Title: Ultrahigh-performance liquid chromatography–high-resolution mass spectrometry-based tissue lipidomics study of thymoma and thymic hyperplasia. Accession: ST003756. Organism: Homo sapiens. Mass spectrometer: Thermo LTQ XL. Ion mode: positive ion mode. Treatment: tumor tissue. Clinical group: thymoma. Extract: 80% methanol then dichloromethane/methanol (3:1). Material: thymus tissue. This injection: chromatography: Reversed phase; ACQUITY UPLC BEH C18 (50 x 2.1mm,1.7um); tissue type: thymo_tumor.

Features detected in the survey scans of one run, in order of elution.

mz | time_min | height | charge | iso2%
734.629 | 14.33 | 2.0e4 | 1 | -
788.544 | 14.33 | 1.6e4 | - | -
200.100 | 14.33 | 1.4e4 | - | -
732.612 | 14.35 | 2.2e4 | - | -
198.226 | 14.35 | 1.9e4 | - | -
718.634 | 14.35 | 1.9e4 | 1 | -
695.557 | 14.36 | 1.6e4 | 1 | -
819.592 | 14.38 | 1.4e4 | - | -
858.636 | 14.38 | 1.2e4 | 1 | -
894.694 | 14.41 | 3.9e4 | 1 | -
844.604 | 14.41 | 2.1e4 | - | -
189.102 | 14.42 | 5.4e4 | - | -
830.661 | 14.42 | 2.3e4 | - | -
198.230 | 14.42 | 1.7e4 | - | -
648.629 | 14.44 | 1.8e4 | - | -
872.636 | 14.46 | 2.6e4 | 1 | -
809.624 | 14.46 | 2.1e4 | 1 | -
856.677 | 14.46 | 1.3e4 | - | -
847.624 | 14.47 | 4.3e4 | - | -
792.670 | 14.47 | 2.3e4 | 1 | -
674.607 | 14.49 | 1.4e4 | - | -
815.561 | 14.50 | 1.8e4 | - | -
338.332 | 14.50 | 1.7e4 | - | -
846.622 | 14.52 | 1.2e5 | - | -
803.673 | 14.52 | 7.9e4 | 1 | -
407.332 | 14.52 | 4.2e4 | - | -
664.623 | 14.53 | 2.7e4 | 1 | -
766.655 | 14.53 | 2.4e4 | - | -
598.576 | 14.53 | 2.1e4 | - | -
604.601 | 14.53 | 2.0e4 | 1 | -
634.613 | 14.55 | 6.6e4 | 1 | -
384.335 | 14.55 | 2.4e4 | - | -
812.698 | 14.55 | 1.4e4 | - | -
828.684 | 14.57 | 1.2e5 | 1 | 12
619.526 | 14.57 | 3.8e4 | 1 | -
776.652 | 14.57 | 3.6e4 | 1 | -
642.604 | 14.57 | 1.5e4 | - | -
930.774 | 14.57 | 1.3e4 | 1 | -
614.572 | 14.58 | 1.0e5 | 1 | 5
422.303 | 14.58 | 5.9e4 | 1 | -
